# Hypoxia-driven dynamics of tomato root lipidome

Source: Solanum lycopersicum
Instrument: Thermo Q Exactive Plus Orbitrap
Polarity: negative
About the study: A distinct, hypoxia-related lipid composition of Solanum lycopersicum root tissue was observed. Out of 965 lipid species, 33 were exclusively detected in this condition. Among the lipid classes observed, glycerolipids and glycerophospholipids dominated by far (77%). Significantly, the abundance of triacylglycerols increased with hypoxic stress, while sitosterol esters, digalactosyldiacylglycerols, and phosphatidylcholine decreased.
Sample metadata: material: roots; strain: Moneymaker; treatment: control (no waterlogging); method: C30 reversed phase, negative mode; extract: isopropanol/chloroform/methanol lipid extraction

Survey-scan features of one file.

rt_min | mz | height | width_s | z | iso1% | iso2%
1.20 | 225.1127 | 4.8e5 | 15 | - | - | -
1.20 | 195.8100 | 4.1e5 | 5 | - | - | -
1.20 | 194.0814 | 3.7e5 | 8 | - | - | -
1.20 | 170.8322 | 3.5e5 | 8 | - | - | -
1.20 | 122.8968 | 3.2e5 | 8 | - | - | -
1.20 | 117.9176 | 2.7e5 | 8 | - | - | -
1.20 | 153.8674 | 2.4e5 | 6 | - | - | -
1.20 | 239.0668 | 2.1e5 | 18 | - | - | -
1.20 | 168.8351 | 2.1e5 | 11 | - | - | -
1.20 | 428.0693 | 1.7e5 | 8 | - | - | -
1.20 | 146.9222 | 1.7e5 | 18 | - | - | -
1.20 | 132.8989 | 1.6e5 | 11 | - | - | -
1.20 | 319.8170 | 1.6e5 | 6 | - | - | -
1.20 | 288.0307 | 1.5e5 | 6 | - | - | -
1.20 | 313.2384 | 1.4e5 | 8 | - | - | -
1.20 | 169.8329 | 1.3e5 | 6 | - | - | -
1.20 | 321.8137 | 1.3e5 | 6 | - | - | -
1.20 | 215.1647 | 1.2e5 | 11 | - | - | -
1.20 | 357.2282 | 1.2e5 | 16 | - | - | -
1.20 | 243.0326 | 1.1e5 | 10 | - | - | -
1.20 | 322.1660 | 9.5e4 | 5 | - | - | -
1.20 | 418.0405 | 7.6e4 | 6 | - | - | -
1.20 | 225.1491 | 7.5e4 | 13 | - | - | -
1.20 | 150.8883 | 6.9e4 | 6 | - | - | -
1.20 | 249.1494 | 6.4e4 | 6 | - | - | -
1.20 | 381.1531 | 5.9e4 | 14 | - | - | -
1.23 | 163.8392 | 5.3e5 | 6 | - | - | -
1.23 | 165.8362 | 5.2e5 | 6 | - | - | -
1.23 | 301.1655 | 4.2e5 | 8 | - | - | -
1.23 | 142.9277 | 4.2e5 | 14 | - | - | -
1.23 | 135.8935 | 3.0e5 | 8 | - | - | -
1.23 | 179.8913 | 2.5e5 | 10 | - | - | -
1.23 | 255.1600 | 2.3e5 | 21 | - | - | -
1.23 | 205.8390 | 2.0e5 | 6 | - | - | -
1.23 | 369.1528 | 2.0e5 | 6 | - | - | -
1.23 | 257.8190 | 1.9e5 | 6 | - | - | -
1.23 | 255.8220 | 1.8e5 | 6 | - | - | -
1.23 | 167.8329 | 1.5e5 | 6 | - | - | -
1.23 | 172.8290 | 1.4e5 | 8 | - | - | -
1.23 | 293.8696 | 1.3e5 | 10 | - | - | -
1.23 | 207.8361 | 1.3e5 | 6 | - | - | -
1.23 | 155.8645 | 1.3e5 | 6 | - | - | -
1.23 | 169.8624 | 1.1e5 | 6 | - | - | -
1.23 | 137.8905 | 9.5e4 | 6 | - | - | -
1.23 | 181.8884 | 9.4e4 | 8 | - | - | -
1.23 | 312.7690 | 8.7e4 | 5 | - | - | -
1.23 | 456.1458 | 8.0e4 | 14 | - | - | -
1.23 | 300.0305 | 7.2e4 | 12 | - | - | -
1.23 | 255.0327 | 7.0e4 | 5 | - | - | -
1.23 | 173.8681 | 7.0e4 | 6 | - | - | -
1.23 | 293.1397 | 7.0e4 | 16 | - | - | -
1.23 | 454.1296 | 6.9e4 | 17 | - | - | -
1.23 | 171.8595 | 6.5e4 | 6 | - | - | -
1.23 | 135.9011 | 6.3e4 | 5 | - | - | -
1.26 | 394.1868 | 3.4e5 | 11 | 1 | 20 | -
1.26 | 430.1635 | 1.9e5 | 6 | - | - | -
1.26 | 163.8962 | 1.8e5 | 11 | - | - | -
1.26 | 237.1492 | 9.7e4 | 18 | - | - | -
1.26 | 165.8934 | 6.5e4 | 8 | - | - | -
1.26 | 660.3421 | 5.9e4 | 18 | - | - | -
1.28 | 554.1696 | 2.8e5 | 10 | 1 | 32 | -
1.28 | 334.1657 | 6.7e4 | 12 | - | - | -
1.31 | 394.0791 | 1.6e5 | 16 | - | - | -
1.31 | 305.0485 | 1.1e5 | 17 | - | - | -
1.34 | 350.0462 | 2.7e5 | 16 | - | - | -
1.36 | 142.9277 | 5.3e5 | 7 | - | - | -
1.36 | 134.9205 | 1.0e5 | 27 | - | - | -
1.38 | 416.2265 | 8.4e4 | 21 | - | - | -
1.38 | 144.9160 | 7.9e4 | 13 | - | - | -
1.39 | 113.9248 | 5.6e5 | 3 | - | - | -
1.39 | 131.9143 | 3.8e5 | 29 | - | - | -
1.39 | 100.9244 | 3.5e5 | 28 | - | - | -
1.39 | 113.0236 | 8.9e4 | 10 | - | - | -
1.39 | 115.9148 | 8.4e4 | 27 | - | - | -
1.39 | 351.0486 | 6.3e4 | 15 | - | - | -
1.39 | 481.2020 | 5.9e4 | 10 | 1 | 33 | -
1.43 | 315.2539 | 9.1e4 | 26 | - | - | -
1.43 | 286.0514 | 8.6e4 | 14 | - | - | -
1.45 | 144.9166 | 7.2e4 | 15 | - | - | -
1.48 | 258.0566 | 1.0e5 | 16 | - | - | -
1.50 | 257.0485 | 4.8e5 | 16 | - | - | -
1.50 | 353.2003 | 1.4e5 | 16 | 1 | 23 | -
1.50 | 115.9152 | 9.2e4 | 13 | - | - | -
1.52 | 131.9143 | 3.7e5 | 5 | - | - | -
1.52 | 112.9801 | 8.4e4 | 17 | - | - | -
1.54 | 206.9720 | 6.8e4 | 35 | - | - | -
1.58 | 160.9172 | 2.9e5 | 22 | - | - | -
1.58 | 316.0618 | 2.8e5 | 17 | 1 | 14 | -
1.58 | 348.2390 | 2.3e5 | 22 | 1 | 21 | -
1.58 | 235.9257 | 1.7e5 | 27 | - | - | -
1.58 | 146.9221 | 1.4e5 | 12 | - | - | -
1.58 | 115.9149 | 9.4e4 | 8 | - | - | -
1.58 | 144.9162 | 9.3e4 | 16 | - | - | -
1.58 | 397.2264 | 8.7e4 | 8 | - | - | -
1.58 | 144.8669 | 7.5e4 | 6 | - | - | -
1.58 | 158.9897 | 7.5e4 | 38 | - | - | -
1.58 | 112.9461 | 7.3e4 | 12 | - | - | -
1.58 | 229.1804 | 6.7e4 | 22 | - | - | -
1.58 | 277.1443 | 6.3e4 | 14 | - | - | -
1.59 | 117.9176 | 4.6e5 | 21 | - | - | -
